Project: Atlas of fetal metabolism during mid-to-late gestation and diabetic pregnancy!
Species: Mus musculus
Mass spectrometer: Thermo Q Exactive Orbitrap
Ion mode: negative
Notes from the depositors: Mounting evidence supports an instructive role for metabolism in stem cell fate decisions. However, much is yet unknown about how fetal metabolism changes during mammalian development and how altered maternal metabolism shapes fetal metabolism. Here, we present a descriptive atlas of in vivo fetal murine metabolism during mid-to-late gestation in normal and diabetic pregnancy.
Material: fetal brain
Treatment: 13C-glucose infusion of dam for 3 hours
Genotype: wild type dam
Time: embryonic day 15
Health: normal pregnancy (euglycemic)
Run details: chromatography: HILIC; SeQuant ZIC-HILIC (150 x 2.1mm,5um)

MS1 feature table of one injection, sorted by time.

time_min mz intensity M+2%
6.77 132.0648 3.8e4 -
6.77 228.9545 3.3e4 -
6.77 288.9912 3.2e4 -
6.77 379.0133 2.8e4 -
6.77 253.1017 2.7e4 -
6.77 332.0732 2.5e4 -
6.77 211.9297 2.5e4 -
6.77 72.9914 2.3e4 -
6.82 115.0018 2.4e5 -
6.82 300.1282 2.2e5 -
6.82 292.0147 2.0e5 -
6.82 146.0440 1.9e5 -
6.82 193.0116 1.9e5 -
6.82 74.0231 1.7e5 -
6.82 395.0102 1.6e5 -
6.82 195.0765 1.3e5 -
6.82 247.0388 1.1e5 -
6.82 195.0381 9.9e4 -
6.82 369.0140 9.6e4 -
6.82 276.0933 9.0e4 -
6.82 158.0416 9.0e4 -
6.82 184.0596 7.5e4 -
6.82 274.1758 7.5e4 -
6.82 391.1336 7.4e4 -
6.82 329.1364 7.1e4 -
6.82 245.0935 6.2e4 -
6.82 321.0467 5.8e4 -
6.82 318.0105 5.7e4 -
6.82 119.0462 5.7e4 -
6.82 247.0487 5.6e4 -
6.82 227.0291 5.3e4 -
6.82 339.0719 5.3e4 -
6.82 229.0815 4.9e4 -
6.82 88.0023 4.8e4 -
6.82 376.0035 4.8e4 -
6.82 140.0311 4.7e4 -
6.82 174.0066 4.6e4 -
6.82 216.0493 4.5e4 -
6.82 429.1495 4.4e4 -
6.82 182.0204 4.4e4 -
6.82 344.1079 4.3e4 -
6.82 130.0128 4.1e4 -
6.82 246.0184 4.0e4 -
6.82 114.0290 3.9e4 -
6.82 94.9911 3.3e4 -
6.82 373.0964 3.2e4 -
6.82 222.0229 3.1e4 -
6.82 398.0551 2.9e4 -
6.82 382.0605 2.5e4 -
6.87 358.1335 2.2e5 -
6.87 376.9996 1.9e5 -
6.87 72.0074 1.9e5 -
6.87 309.0922 1.3e5 -
6.87 198.0595 1.3e5 -
6.87 201.0694 1.2e5 -
6.87 431.1016 1.2e5 -
6.87 136.8897 1.1e5 -
6.87 118.0536 1.1e5 -
6.87 405.0861 9.0e4 -
6.87 177.0387 8.9e4 -
6.87 398.0965 8.8e4 -
6.87 385.0601 7.6e4 -
6.87 245.0055 7.0e4 -
6.87 384.1172 6.7e4 -
6.87 319.0015 6.6e4 -
6.87 405.1227 6.1e4 -
6.87 366.1188 5.5e4 -
6.87 227.0852 5.3e4 -
6.87 118.0576 4.9e4 -
6.87 209.0649 4.7e4 -
6.87 226.9041 4.4e4 -
6.87 134.0444 4.2e4 -
6.87 413.1083 3.6e4 -
6.87 191.0484 3.4e4 -
6.87 375.1121 3.1e4 -
6.87 388.1233 2.8e4 -
6.87 300.1186 2.7e4 -
6.87 105.0539 2.5e4 -
6.93 297.9709 2.0e5 -
6.93 443.1185 1.9e5 -
6.93 521.0298 1.4e5 -
6.93 118.0632 1.4e5 -
6.93 231.0970 1.0e5 -
6.93 195.0568 9.6e4 -
6.93 116.9267 8.3e4 -
6.93 449.1120 7.5e4 -
6.93 286.9763 6.7e4 -
6.93 433.1102 6.4e4 -
6.93 118.0829 6.4e4 -
6.93 395.0612 6.1e4 -
6.93 302.0712 5.8e4 -
6.93 386.0916 5.7e4 -
6.93 143.0331 3.9e4 -
6.93 369.0826 3.6e4 -
6.93 507.1472 2.3e4 -
6.93 191.0372 2.2e4 -
6.98 190.0305 2.4e5 -
6.98 314.0171 1.8e5 -
6.98 306.0846 1.5e5 -
6.98 256.0481 1.1e5 -
6.98 369.0651 8.5e4 -
6.98 182.9708 8.4e4 -
6.98 334.0795 7.7e4 -
7.03 183.0285 6.6e4 -
7.08 249.0660 1.7e5 -
7.08 999.1044 1.6e5 -
7.08 254.0324 9.8e4 -
7.08 207.9881 9.2e4 -
7.08 881.1609 5.9e4 -
7.08 197.9737 5.2e4 -
7.08 302.0994 4.6e4 -
7.08 173.0436 4.3e4 -
7.08 327.0848 4.1e4 -
7.13 249.1247 1.5e5 -
7.13 299.0996 1.1e5 -
7.13 226.0468 9.9e4 -
7.13 168.0413 9.5e4 -
7.13 81.9511 8.8e4 -
7.13 249.0032 8.6e4 -
7.13 304.0686 7.9e4 -
7.13 376.0296 7.5e4 -
7.13 253.0118 7.0e4 -
7.13 249.0743 6.9e4 -
7.13 272.9984 6.1e4 -
7.13 329.1223 5.3e4 -
7.13 310.0892 4.6e4 -
7.18 334.0428 1.2e5 -
7.18 167.9954 1.2e5 -
7.18 106.9789 1.2e5 -
7.18 88.0285 1.1e5 -
7.18 128.0057 8.7e4 -
7.18 242.0782 7.6e4 -
7.18 149.9848 7.3e4 -
7.18 333.0589 4.4e4 -
7.18 73.5668 4.2e4 -
7.23 88.0472 2.2e5 -
7.23 880.1455 1.5e5 -
7.23 249.0096 1.5e5 -
7.23 423.0927 1.5e5 -
7.23 632.1134 1.4e5 -
7.23 596.0817 8.0e4 -
7.23 757.1275 5.9e4 -
7.23 294.0270 5.1e4 -
7.23 78.9568 4.8e4 -
7.28 380.0893 2.4e5 -
7.28 88.0484 2.2e5 -
7.28 299.0305 1.8e5 -
7.28 130.0451 1.7e5 -
7.28 278.9968 1.4e5 -
7.28 761.1854 1.1e5 -
7.28 886.1990 9.4e4 -
7.28 550.0655 8.5e4 -
7.28 93.9709 8.2e4 -
7.28 201.0192 7.7e4 -
7.28 912.1250 7.6e4 -
7.33 270.0750 2.2e5 -
7.33 277.0571 1.8e5 -
7.33 71.0121 1.6e5 -
7.33 425.0515 1.5e5 -
7.33 556.1200 1.3e5 -
7.33 366.0652 1.3e5 -
7.33 341.1478 1.0e5 -
7.33 432.1252 9.9e4 -
7.33 236.0032 9.7e4 -
7.33 382.0606 8.6e4 -
7.33 402.1618 8.5e4 -
7.33 767.2412 8.0e4 -
7.33 311.0602 7.1e4 -
7.33 413.1539 6.5e4 -
7.33 638.1673 6.1e4 -
7.33 357.0248 6.1e4 -
7.33 241.0102 6.0e4 -
7.33 319.0460 4.9e4 -
7.33 477.1222 3.8e4 -
7.38 145.0405 2.1e5 -
7.38 152.0423 1.7e5 -
7.38 149.0732 1.6e5 -
7.38 88.0416 1.6e5 -
7.38 238.0188 1.3e5 -
7.38 276.1296 1.3e5 -
7.38 562.1750 1.3e5 -
7.38 121.0390 1.2e5 -
7.38 182.9367 1.1e5 -
7.38 304.0768 1.1e5 -
7.38 88.0610 1.0e5 -
7.38 128.0528 9.8e4 -
7.38 319.0764 9.1e4 -
7.38 321.1035 9.0e4 -
7.38 202.0706 8.9e4 -
7.38 322.0872 8.4e4 -
7.38 392.1988 8.3e4 -
7.38 89.0357 8.1e4 -
7.38 125.0161 5.7e4 -
7.38 150.0770 5.1e4 -
7.38 321.0442 4.5e4 -
7.38 73.6790 3.6e4 -
7.38 72.9914 3.5e4 -
7.43 175.0536 1.9e5 -
7.43 146.0572 1.7e5 -
7.43 175.0082 1.5e5 -
7.43 337.0872 1.5e5 -
7.43 73.5676 1.3e5 -
7.43 522.0843 1.3e5 -
7.43 349.0638 1.0e5 -
7.43 667.1145 1.0e5 -
7.43 88.0604 1.0e5 -
7.43 113.0225 1.0e5 -
7.43 130.0998 9.3e4 -
7.43 351.1277 6.9e4 -
7.43 111.0182 6.0e4 -
7.43 95.0233 5.9e4 -
7.43 292.0571 5.7e4 -
7.43 384.0474 5.6e4 -
7.43 347.0239 4.9e4 -
7.48 145.0790 2.1e5 -
7.48 145.0424 1.4e5 -
7.48 145.1073 1.2e5 -
7.48 129.0562 8.3e4 -
7.48 83.0121 8.2e4 -
7.48 838.1279 7.2e4 -
7.48 808.1659 7.0e4 -
7.48 145.0488 6.9e4 -
7.48 125.0337 6.3e4 -
7.48 85.9986 5.5e4 -
7.48 157.0487 5.2e4 -
7.48 341.0493 5.1e4 -
7.48 305.0610 4.0e4 -
7.48 193.0339 3.5e4 -
7.48 374.0506 3.1e4 -
7.53 375.0351 1.8e5 -
7.53 378.0702 1.4e5 -
7.53 175.0029 1.4e5 -
7.53 321.1285 9.5e4 -
7.53 167.0417 8.4e4 -
7.53 323.0711 5.6e4 -
7.53 132.0414 4.1e4 -
7.53 143.0331 3.0e4 -
7.58 188.1021 1.8e5 -
7.58 401.0547 1.8e5 -
7.58 175.0343 1.7e5 -
7.58 471.1019 1.6e5 -
7.58 365.1332 1.2e5 -
7.58 253.0006 1.1e5 -
7.58 278.0323 9.2e4 -
7.58 394.0968 7.4e4 -
7.58 94.9896 2.5e4 -
7.63 482.1058 2.1e5 -
7.63 382.5481 1.6e5 -
7.63 337.0757 1.5e5 -
7.63 221.0752 1.3e5 -
7.63 220.0718 1.2e5 -
7.63 219.0685 1.2e5 -
7.63 766.1035 9.5e4 -
7.63 339.0614 7.8e4 -
7.63 182.9538 7.7e4 -
7.63 196.0270 7.0e4 -
7.63 254.6963 6.9e4 -
7.63 217.0814 5.4e4 -
7.63 265.0186 5.1e4 -
7.63 175.0582 5.0e4 -
7.63 339.0825 4.8e4 -
7.63 222.0787 4.5e4 -
7.63 301.9801 3.9e4 -
7.68 390.0784 2.3e5 -
7.68 313.1265 2.1e5 -
7.68 272.0872 1.6e5 -
7.68 306.0563 1.6e5 -
7.68 613.1562 1.5e5 -
7.68 306.0197 1.4e5 -
7.68 328.0563 1.3e5 -
7.68 393.0459 1.1e5 -
7.68 614.1538 1.0e5 -
7.68 481.0978 9.6e4 -
7.68 148.0428 6.6e4 -
7.68 299.0226 5.2e4 -
7.68 135.5389 4.7e4 -
7.68 295.0919 4.5e4 -
7.73 264.1075 2.0e5 -
7.73 324.0827 1.8e5 -
7.73 521.1287 1.7e5 -
7.73 288.0653 1.6e5 -
7.73 444.1692 1.5e5 -
7.73 263.0077 1.0e5 -
7.73 328.1261 1.0e5 -
7.73 96.9759 1.0e5 -
7.73 358.0890 7.1e4 -
7.73 130.9990 7.1e4 -
7.73 271.0589 6.9e4 -
7.73 281.0434 6.1e4 -
7.73 380.0810 6.1e4 -
7.73 353.0708 5.9e4 -
7.73 153.5308 5.9e4 -
7.73 314.1103 5.7e4 -
7.73 76.5188 5.5e4 -
7.78 307.1128 2.3e5 -
7.78 146.0900 2.2e5 -
7.78 320.0603 1.9e5 27
7.78 147.0409 1.9e5 -
7.78 287.0620 1.9e5 -
7.78 146.0677 1.3e5 -
7.78 191.0648 1.0e5 -
7.78 289.0688 1.0e5 -
7.78 146.0298 9.7e4 -
7.78 182.9876 9.3e4 -
7.78 147.0944 7.5e4 -
7.78 192.0683 6.7e4 -
7.78 291.0760 6.5e4 -
7.78 144.0647 6.2e4 -
7.78 278.0504 6.1e4 -
7.78 276.1086 5.2e4 -
7.78 166.0160 4.7e4 -
7.78 316.0822 4.6e4 -
7.78 302.0971 4.3e4 -
7.78 357.1315 4.2e4 -
7.78 244.1093 4.1e4 -
7.83 146.0350 1.5e5 -
7.83 133.0503 1.3e5 -
7.83 146.0208 1.2e5 -
7.83 361.0996 1.1e5 -
7.83 152.0002 1.1e5 -
7.83 170.0325 9.8e4 -
7.83 148.0982 9.2e4 -
7.83 294.1006 8.8e4 -
7.83 204.0497 7.2e4 -
7.83 148.0754 5.7e4 -
7.83 296.1072 5.2e4 -
7.83 148.0619 4.4e4 -
7.83 147.0232 4.4e4 -
7.83 140.0098 3.9e4 -
7.83 184.9318 3.7e4 -
7.88 244.0974 2.1e5 -
7.88 105.0643 2.0e5 -
7.88 244.0688 1.6e5 -
7.88 659.2275 1.2e5 -
7.88 295.1036 1.1e5 -
7.88 476.1620 1.0e5 -
7.88 293.0975 8.7e4 -
7.88 479.1720 7.8e4 -
7.88 287.0996 7.6e4 -
7.88 351.0920 7.5e4 -
7.88 182.8966 7.3e4 -
7.88 512.1742 6.9e4 -
7.88 337.1262 6.8e4 -
7.88 477.1649 6.7e4 -
7.88 544.1641 6.1e4 -
7.88 107.0435 5.6e4 -
7.88 305.9348 5.6e4 -
7.88 363.1059 5.6e4 -
7.88 842.2924 5.5e4 -
7.88 244.0064 4.6e4 -
7.88 727.2306 4.3e4 -
7.88 315.0791 4.2e4 -
7.88 218.0339 4.2e4 -
7.88 353.0983 3.8e4 -
7.88 185.0551 3.6e4 -
7.88 159.0648 3.2e4 -
7.88 224.0813 2.7e4 -
7.88 93.0160 2.5e4 -
7.93 168.0261 2.4e5 -
7.93 146.0921 2.3e5 -
7.93 148.0569 1.7e5 -
7.93 548.1875 1.7e5 -
7.93 146.0320 1.6e5 -
7.93 148.0718 1.6e5 -
7.93 226.0468 1.6e5 -
7.93 174.0975 1.5e5 -
7.93 154.0253 1.3e5 -
7.93 661.2339 1.3e5 35
7.93 247.0918 1.2e5 -
7.93 660.2306 1.1e5 -
7.93 245.0549 1.0e5 -
7.93 478.1689 1.0e5 -
7.93 132.0109 1.0e5 -
7.93 147.0524 9.5e4 -
7.93 242.0781 8.8e4 -
7.93 695.2403 8.4e4 -
7.93 169.0292 7.9e4 -
7.93 209.0679 7.7e4 -
7.93 148.0382 6.6e4 -
7.93 147.0351 6.3e4 -
7.93 317.0858 5.9e4 -
7.93 250.0916 5.7e4 -
7.93 167.0331 5.7e4 -
7.93 131.9874 5.6e4 -
7.93 480.1754 5.2e4 -
7.93 844.2984 5.0e4 -
7.93 349.1181 4.9e4 -
7.93 308.0609 4.9e4 -
7.93 138.9783 4.3e4 -
7.93 304.1133 4.3e4 -
7.93 72.0074 3.1e4 -
7.93 151.0580 3.1e4 -
7.97 96.9774 2.2e5 -
7.97 96.9711 1.6e5 -
7.97 174.0691 1.6e5 -
7.97 294.0492 1.5e5 -
7.97 146.0528 1.2e5 -
7.97 96.9937 1.1e5 -
7.97 180.9503 1.0e5 -
7.97 244.1605 9.9e4 -
